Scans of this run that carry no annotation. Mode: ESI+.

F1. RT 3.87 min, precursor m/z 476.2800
>10%: 204.1235, 218.1387, 276.2247, 339.0928, 347.1029, 352.2458, 360.1503, 367.0830, 370.2583, 380.2422, 398.2531, 399.2584, 412.2655, 416.2652, 417.2642, 430.2792, 440.2616, 441.2639, 446.1886, 458.2731, 459.2808, 476.2861

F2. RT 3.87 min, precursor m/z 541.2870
>10%: 140.0694, 200.1266, 202.0494, 242.1414, 288.1251, 298.0703, 351.0861, 352.1678, 357.0865, 368.1360, 369.1332, 384.1097, 410.1881, 412.0905, 447.1544, 468.1927, 491.2345, 497.3701, 502.2021, 508.2316, 509.2484, 510.2396

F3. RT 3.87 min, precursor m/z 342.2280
>10%: 174.0919, 216.1024, 233.1280, 234.1476, 252.1584, 278.2506, 280.1931, 296.2585, 324.2552
<10%: 210.1505, 256.1890, 286.1059, 297.2625, 298.1647, 301.0739, 306.2468, 325.0725, 325.0989, 325.1147, 326.1075, 327.1096, 328.0462

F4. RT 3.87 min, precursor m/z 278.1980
>10%: 170.1183, 201.0463, 202.0460, 208.0945, 236.1274, 250.1464, 260.0522, 260.0962, 260.1650, 261.0660, 261.0983, 262.1062, 264.1544
<10%: 109.0992, 145.0936, 154.0874, 196.0923, 202.0171, 238.0669, 240.0800, 262.1439, 265.0820

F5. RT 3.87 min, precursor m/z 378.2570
>10%: 236.0900, 266.2475, 278.2463, 278.2680, 279.2465, 293.1235, 294.2440, 296.2571, 314.2705, 315.2704, 322.2145, 324.2510, 325.2473, 336.0909, 336.1501, 337.0650, 342.2643, 343.2646, 351.1118, 360.1377, 360.2738, 361.1753

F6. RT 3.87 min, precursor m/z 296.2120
>10%: 178.1243, 210.1461, 238.1453, 251.0807, 252.0910, 252.1595, 253.0863, 278.1701, 278.2493, 279.2465
<10%: 184.1328, 206.1165, 220.1289, 220.1424, 222.0137, 238.1818, 253.1150, 255.0374, 268.2659, 271.1027, 280.2657, 282.1263

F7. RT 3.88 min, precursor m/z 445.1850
>10%: 86.0976, 181.0477, 194.1157, 195.1211, 205.0491, 219.0659, 289.0713, 347.0745, 382.1287, 386.1604, 398.1604, 400.1547, 403.1067, 403.1701, 403.1873, 404.1909, 405.1890, 408.1825, 426.2047, 427.1022, 428.1782, 428.2030

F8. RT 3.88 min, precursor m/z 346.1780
>10%: 174.0914, 216.1011, 217.1057, 233.1255, 255.0365, 311.2026, 329.2146
<10%: 82.0298, 143.0704, 144.0822, 159.0911, 170.0633, 211.1492, 267.1744, 284.0580, 286.1053, 303.2129, 314.0969, 315.0553, 320.1336, 330.2147, 331.0721

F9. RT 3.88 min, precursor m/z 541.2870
>10%: 86.0963, 186.1045, 200.1309, 208.1339, 242.1369, 247.1232, 287.0493, 326.1940, 352.1799, 368.1390, 369.1400, 392.1662, 500.0648, 505.2527, 509.2437, 510.2497, 512.1541, 522.1870, 522.2415, 523.2443, 523.2742, 524.2698

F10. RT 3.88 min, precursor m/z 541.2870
>10%: 135.0451, 186.1028, 200.1293, 226.1398, 242.1392, 248.0867, 286.1693, 288.1239, 310.1648, 326.1935, 352.1766, 368.1319, 369.1358, 384.0782, 410.1782, 505.2538, 509.2431, 512.1564, 522.2249, 523.2663, 524.2659, 525.2252

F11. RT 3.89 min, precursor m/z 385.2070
>10%: 180.1381, 190.1211, 208.1336, 209.1351, 210.1460, 226.1431, 275.2125, 303.2064, 321.2155, 339.2277, 340.2306, 349.2125, 350.2149, 367.2221, 368.2243
<10%: 86.0978, 95.0492, 152.0696, 191.1254, 254.1400, 293.2199, 304.2092

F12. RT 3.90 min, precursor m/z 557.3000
>10%: 158.0919, 200.1425, 282.1278, 288.0490, 334.1037, 356.1039, 358.1443, 368.1322, 387.1581, 389.0875, 403.0782, 412.2139, 440.1997, 453.2079, 471.1971, 471.2167, 472.2232, 485.1146, 498.1879, 514.2020, 523.1976, 541.2311

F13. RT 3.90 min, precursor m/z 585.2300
>10%: 354.0974, 382.0916, 553.1817, 554.1852
<10%: 294.0759, 296.0933, 326.1014, 355.0988, 368.1329, 383.0935, 440.0963, 491.1423, 507.1704, 535.1733, 555.1869, 567.1602

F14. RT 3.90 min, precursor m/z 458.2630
>10%: 216.1236, 244.1558, 314.0603, 339.0479, 352.2452, 366.0548, 426.1539, 440.2648, 441.2669, 442.1852, 443.1857
<10%: 305.1282, 334.2405, 371.1436, 376.2448, 394.2574, 398.0848, 398.2535, 440.0966, 441.2073, 442.1268, 444.1897

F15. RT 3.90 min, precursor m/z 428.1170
>10%: 135.9961, 150.0538, 166.0503, 175.0746, 203.0691, 204.0620, 205.0513, 221.0892, 235.0972, 255.0674, 270.0783, 284.0572, 289.0729, 313.0729, 331.0733, 367.1210, 370.0943, 382.1260, 383.1063, 409.1331, 410.1252, 412.1392

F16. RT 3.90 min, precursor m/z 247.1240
>10%: 135.0445, 163.0417, 164.9712, 166.0460, 176.0993, 184.1151, 191.0631, 194.0871, 204.1360, 206.0921, 206.1197, 207.0633, 208.0713, 228.0607, 228.0797, 229.0511, 230.0833, 231.0274, 231.0624, 232.0943, 232.1334, 233.0422

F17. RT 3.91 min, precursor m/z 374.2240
>10%: 210.1496, 274.2149, 276.2306, 278.2488, 292.2246, 293.2248, 294.2412, 296.2593, 310.2356, 311.2368, 312.2523, 314.2667, 324.2534, 328.2477, 338.2346, 340.2474, 342.2631, 356.2421, 357.0602, 357.2450, 358.2574, 360.2721

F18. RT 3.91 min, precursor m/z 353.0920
>10%: 138.0906, 166.0862, 168.0991, 182.1198, 200.1269, 221.0701, 222.0992, 265.0881, 276.1591, 277.1081, 292.2239, 292.2376, 294.1685, 296.1815, 309.0705, 310.2249, 310.2462, 312.1795, 313.1816, 335.1901, 336.1812, 337.1833

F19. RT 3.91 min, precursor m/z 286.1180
>10%: 94.0593, 180.1376, 205.0507, 208.1347, 214.1218, 224.1232, 240.1567, 241.1626, 242.1147, 243.0645, 244.0700, 247.0545, 249.1695, 268.1100, 269.1111, 269.1299
<10%: 161.0558, 203.0777, 245.0799, 260.1302, 270.0854, 271.0616

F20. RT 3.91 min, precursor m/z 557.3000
>10%: 120.0820, 194.0826, 260.0851, 298.1037, 336.1028, 337.1060, 347.0924, 353.1049, 362.1135, 363.1191, 366.1201, 368.1332, 379.1117, 471.2108, 481.0490, 495.1519, 503.1282, 520.1468, 526.2281, 527.2065, 540.1924, 541.2008

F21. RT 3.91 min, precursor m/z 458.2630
>10%: 144.0769, 193.0833, 205.0549, 216.1191, 245.1823, 257.0807, 301.1078, 305.1266, 339.0449, 344.1519, 366.0627, 372.0656, 388.0988, 398.0914, 412.1770, 414.1537, 423.2657, 426.1518, 430.1149, 440.2665, 441.0927, 442.1855

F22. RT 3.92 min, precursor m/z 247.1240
>10%: 120.0414, 178.0471, 191.0690, 193.0487, 203.0929, 204.0666, 204.1256, 204.1416, 207.0663, 218.0833, 218.1589, 219.0259, 219.0643, 219.0860, 228.1078, 229.0418, 230.1187, 231.0896, 231.1243, 231.1447, 232.1022, 247.1269

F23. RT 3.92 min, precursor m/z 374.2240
>10%: 260.1903, 261.1974, 274.2124, 276.2311, 278.2494, 292.2252, 294.2423, 296.2612, 310.2365, 314.2692, 324.2501, 328.2490, 329.2518, 338.2372, 340.2434, 342.2626, 356.2443, 358.1270, 358.2622, 359.1569, 360.2340, 360.2735

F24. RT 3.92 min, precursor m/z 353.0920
>10%: 166.0895, 168.1020, 182.1179, 184.0998, 221.0801, 269.0777, 276.1588, 288.0597, 292.2272, 294.1707, 310.0698, 310.2367, 311.0841, 312.1204, 312.1808, 320.0760, 320.2269, 328.1219, 336.1734, 337.1058, 338.1068, 338.2349

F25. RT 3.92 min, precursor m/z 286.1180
>10%: 163.0364, 175.0405, 177.0550, 205.0480, 219.0652, 226.1447, 233.0696, 240.1552, 243.0636, 246.1078, 268.1119, 269.1204, 271.0542
<10%: 109.0667, 180.0655, 180.1343, 191.0721, 203.0689, 224.1240, 242.1179, 245.0882, 271.0671

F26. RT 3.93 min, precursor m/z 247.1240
>10%: 115.0590, 137.0613, 145.0611, 147.0817, 157.9867, 178.1209, 180.0921, 181.1102, 191.0685, 204.1403, 205.0509, 208.0638, 218.0908, 218.1108, 219.0647, 220.1062, 228.1363, 229.0470, 231.0875, 232.0970, 233.0588, 247.1210

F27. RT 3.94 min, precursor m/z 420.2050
>10%: 166.0877, 190.1243, 192.1399, 224.1638, 242.1728, 252.1559, 262.1423, 274.1446, 284.1318, 302.1351, 306.1331, 320.1495, 342.1908, 360.1990, 374.2479, 402.2012, 402.2206, 403.1854, 403.2105, 420.2023
<10%: 210.1412, 284.1849

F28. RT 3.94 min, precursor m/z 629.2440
>10%: 362.0654, 392.0758, 394.0913, 422.0868, 423.0895, 424.1019, 497.1190, 547.1368, 561.1505, 579.1613, 580.1660, 597.1711, 611.1918
<10%: 140.0714, 351.0805, 365.0945, 390.0626, 462.0800, 479.1095, 533.1620, 598.1833, 612.1939

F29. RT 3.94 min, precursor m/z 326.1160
>10%: 225.1216, 258.0370, 265.0998, 266.1278, 279.2527, 280.2560, 282.1039, 283.0952, 285.0775, 286.0346, 286.1108, 292.2306, 293.0870, 308.1386, 309.0664, 310.0684, 310.0959, 310.1321, 310.1490, 310.2302, 311.0847, 311.1447

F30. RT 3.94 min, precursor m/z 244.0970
>10%: 83.0855, 136.0741, 166.0504, 190.0503, 191.0720, 199.0749, 201.0939, 203.0946, 204.0607, 216.1014, 218.1528, 219.0642, 223.1389, 227.0386, 227.0716, 228.0615, 228.1012, 229.0499, 229.1163, 230.0484, 231.0883, 244.0994

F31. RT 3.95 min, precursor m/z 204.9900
>10%: 149.0614, 164.0594, 165.0576, 177.0553, 178.0591, 179.0853, 187.1156, 191.0779
<10%: 93.0692, 135.0409, 138.0912, 149.0251, 161.0565, 162.0814, 178.0863, 180.1396, 186.0599, 188.0182, 189.0697, 190.0583, 191.0886, 193.0514

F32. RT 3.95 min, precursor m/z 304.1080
>10%: 131.0452, 166.0818, 190.1181, 206.1181, 233.2187, 243.0624, 245.1020, 249.0793, 258.0416, 260.0707, 261.0946, 263.0836, 285.0366, 286.0345, 286.1117, 287.0229, 288.0602, 288.0779, 288.1194, 289.0574, 304.1082

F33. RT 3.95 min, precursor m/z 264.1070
>10%: 69.0351, 85.0532, 122.0896, 154.0835, 192.1456, 196.0900, 223.1115, 223.1441, 224.9994, 226.1027, 237.0976, 245.0999, 246.0668, 246.1459, 247.0239, 247.1413, 248.0375, 248.0885, 249.1224, 250.1389

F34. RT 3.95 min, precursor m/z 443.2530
>10%: 70.0658, 174.0922, 183.1501, 216.1021, 217.1049, 233.1214, 400.2717, 428.1645
<10%: 86.0985, 172.1115, 205.0512, 233.1335, 282.0803, 336.2510, 343.1143, 369.1045, 382.2565, 410.1443, 424.2559, 425.0851, 428.0826, 428.1861

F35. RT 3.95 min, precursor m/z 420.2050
>10%: 190.1193, 260.1270, 270.1119, 274.1447, 278.1378, 284.1308, 288.1211, 302.1283, 302.1413, 306.1335, 318.1223, 320.1494, 321.1519, 349.0112, 379.0738, 388.1345, 390.1536, 401.1736, 404.1369, 404.2282, 406.1781
<10%: 246.1482

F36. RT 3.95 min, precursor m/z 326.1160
>10%: 199.1103, 227.1424, 258.0322, 265.0855, 265.1570, 279.2501, 281.1877, 282.0999, 283.0890, 283.1102, 283.1584, 283.1771, 284.0952, 286.0377, 291.1779, 308.1157, 309.0775, 309.1850, 310.0787, 310.1136, 310.1521, 311.0945

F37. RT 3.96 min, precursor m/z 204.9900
>10%: 177.0545, 178.0580
<10%: 93.0721, 121.0650

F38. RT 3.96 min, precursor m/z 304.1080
>10%: 91.0509, 166.0870, 224.0376, 229.0852, 232.0960, 233.0887, 247.0195, 260.1288, 260.2347, 261.0416, 275.0117, 286.0772, 286.1073, 287.0207, 287.0858, 288.1263, 289.0613, 289.2303, 290.1341

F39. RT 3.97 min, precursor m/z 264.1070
>10%: 154.0835, 161.0514, 165.0612, 170.0560, 181.0497, 190.0807, 203.0655, 208.0921, 218.1144, 222.1075, 226.1028, 235.0604, 238.0870, 246.1103, 247.0190, 247.0312, 248.0898, 248.1671, 249.0930, 249.1663, 264.1086

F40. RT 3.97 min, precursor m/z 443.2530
>10%: 170.0677, 174.0891, 182.1161, 183.1496, 203.0701, 205.0480, 216.1010, 239.1116, 257.1745, 257.1871, 282.1035, 289.0707, 300.1003, 340.0849, 341.0652, 369.0984, 424.1741, 425.0609, 425.0861, 426.2523, 428.1638, 443.2592

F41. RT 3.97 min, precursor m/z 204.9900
>10%: 177.0547, 178.0587

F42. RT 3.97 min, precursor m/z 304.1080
>10%: 161.0254, 189.0573, 203.1055, 205.0511, 217.0489, 218.0900, 229.0896, 242.1155, 247.0180, 250.0702, 264.1042, 269.0394, 285.0405, 285.0749, 287.0619, 287.0947, 288.0871, 288.1216, 288.2299, 289.0726

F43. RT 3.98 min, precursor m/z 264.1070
>10%: 131.0808, 147.0741, 163.0382, 180.0996, 196.0880, 203.0695, 205.1006, 207.0623, 218.1132, 221.0871, 222.0467, 222.1459, 224.0785, 226.0965, 237.0707, 237.1171, 245.0901, 245.1237, 246.1132, 247.0281, 248.1595, 249.1266

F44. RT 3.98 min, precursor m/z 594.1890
>10%: 154.0840, 180.0645, 241.0499, 257.0414, 308.1431, 310.1098, 323.0653, 354.1327, 383.2213, 395.0782, 411.0713, 415.1062, 423.0699, 434.1366, 435.0739, 436.1186, 439.0661, 463.0601, 463.0836, 481.0757, 482.0747, 576.1500

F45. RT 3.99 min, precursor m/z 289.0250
>10%: 163.0366, 177.0514, 187.0735, 201.0532, 205.0502, 206.0547, 243.0662, 246.0539, 247.0610, 248.1242, 271.0627, 271.0992, 272.0611
<10%: 109.0627, 180.0668, 220.0683, 228.0779, 233.0751, 242.1152, 270.1077, 270.1236, 274.0999

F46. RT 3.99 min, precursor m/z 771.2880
>10%: 109.0648, 124.0802, 140.0687, 166.0523, 248.0951, 262.1077, 274.1092, 275.1055, 286.1140, 349.1981, 395.0813, 518.1601, 543.1315, 546.1440, 548.1675, 561.1378, 571.1155, 587.1236, 597.0999, 598.1232, 691.2117, 726.1814

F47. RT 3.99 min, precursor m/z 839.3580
>10%: 135.0466, 154.0872, 193.0511, 248.0939, 262.1085, 274.1073, 288.1176, 323.0859, 373.0829, 382.1035, 456.1489, 468.1299, 523.1185, 589.1129, 589.1453, 672.1631, 681.1592, 710.1860, 729.1967, 821.2390, 822.2533, 823.2416

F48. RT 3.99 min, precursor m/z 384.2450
>10%: 243.0671, 258.0765, 296.1076, 297.0732, 309.1775, 313.0685, 322.2570, 323.0886, 328.1761, 339.0839, 340.0874, 340.2459, 341.1055, 341.2545, 342.1376, 343.0801, 343.1339, 351.0892, 366.2675, 368.1168, 368.2438, 370.1313

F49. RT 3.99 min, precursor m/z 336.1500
>10%: 170.1170, 208.0940, 237.1205, 265.1180, 276.1545, 278.1710, 280.0511, 283.0596, 292.2261, 294.2428, 295.0606, 296.1060, 298.0689, 307.2084, 311.0874, 312.0832, 318.1383, 318.1689, 320.0864, 320.2202, 321.0717, 322.2399

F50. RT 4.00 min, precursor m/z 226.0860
>10%: 95.0849, 165.0697, 170.1002, 173.0635, 180.1384, 182.0585, 186.0680, 199.0763, 199.0887, 199.1062, 201.0553, 207.0322, 207.0605, 208.0716, 208.0952, 208.1063, 208.1312, 209.0589, 210.0775, 210.0984, 212.1262, 223.0346

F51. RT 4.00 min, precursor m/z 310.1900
>10%: 133.1011, 189.1641, 208.0952, 250.2149, 268.1119, 269.1165, 278.2104, 279.2148, 296.1067
<10%: 119.0835, 217.1564, 222.1328, 224.0929, 251.2187, 276.2301, 278.1033, 282.0761, 283.1036, 286.1241, 292.2281, 294.1626, 294.2454

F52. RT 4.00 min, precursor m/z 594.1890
>10%: 154.0869, 182.1145, 201.0191, 214.0655, 216.1245, 241.0483, 243.0626, 257.0444, 314.1046, 328.1194, 351.0928, 354.1285, 376.1849, 383.2168, 435.0758, 463.0652, 464.0688, 464.2771, 481.0734, 482.0736, 535.3358, 577.1735

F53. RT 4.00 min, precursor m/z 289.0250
>10%: 108.0464, 109.0661, 145.0599, 154.0858, 163.0428, 177.0555, 201.0562, 205.0458, 206.0473, 206.0827, 219.0605, 245.1166, 246.1136, 247.0601, 248.1273, 260.1234, 261.0711, 270.1124, 270.1659, 272.0510, 273.0854, 274.2134

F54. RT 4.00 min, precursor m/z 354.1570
>10%: 118.1237, 168.1018, 191.0699, 264.0665, 276.1550, 276.1687, 276.2322, 292.2259, 294.1741, 294.2424, 296.0922, 308.2240, 310.1086, 310.2405, 312.1817, 312.2533, 336.1321, 336.1809, 338.0607, 338.2314, 340.0843, 340.2489

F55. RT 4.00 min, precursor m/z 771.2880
>10%: 111.0458, 154.0866, 166.0481, 167.0748, 208.0496, 233.0440, 259.1197, 274.1050, 309.0724, 330.1056, 342.0816, 423.0628, 501.1041, 513.0834, 559.1356, 588.1362, 589.1315, 635.1826, 640.1833, 728.2383, 736.2689, 754.2786

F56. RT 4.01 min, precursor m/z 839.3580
>10%: 109.0652, 140.0696, 154.0886, 180.0624, 243.0652, 248.0951, 262.1102, 288.1183, 353.0939, 389.1258, 454.1205, 454.1743, 473.1402, 474.2684, 518.1532, 537.1313, 542.1277, 683.2258, 684.2354, 787.2072, 804.2351, 821.2498

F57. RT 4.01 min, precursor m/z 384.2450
>10%: 166.0512, 214.0506, 239.0546, 287.0657, 290.2095, 308.2203, 314.1345, 315.1427, 322.2370, 323.0895, 323.2392, 326.2358, 336.2151, 339.0849, 340.2464, 341.2491, 342.1346, 343.1394, 354.2321, 359.1579, 367.0762, 368.2389

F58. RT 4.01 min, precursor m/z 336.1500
>10%: 137.0621, 274.2186, 276.1018, 276.1606, 276.2320, 278.1731, 280.0565, 290.2140, 292.2292, 294.2381, 296.1035, 318.1715, 322.2328
<10%: 168.0963, 233.0544, 293.1029, 309.0764, 318.1331, 320.0551, 320.1085, 321.0538, 325.0688

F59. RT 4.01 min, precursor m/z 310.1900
>10%: 168.1009, 184.1372, 189.1608, 208.0959, 223.1082, 224.0908, 250.2146, 252.1164, 264.1593, 266.2434, 268.1134, 276.1581, 276.2330, 278.2110, 279.2147, 292.0605, 292.2252, 294.1706, 294.2359, 295.0685, 296.1078, 296.2636

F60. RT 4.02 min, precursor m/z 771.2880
>10%: 135.0412, 140.0707, 165.0573, 166.0497, 255.1004, 288.1140, 293.1858, 312.0918, 351.0828, 366.0461, 412.1264, 431.1000, 451.0055, 463.0787, 481.1201, 506.1535, 542.1812, 554.2847, 595.1931, 726.1841, 736.2509, 753.3075

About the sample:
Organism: Lecanicillium psalliotae
Instrument: Xevo TQ MS
Strain: H35
Medium: brown rice
Project: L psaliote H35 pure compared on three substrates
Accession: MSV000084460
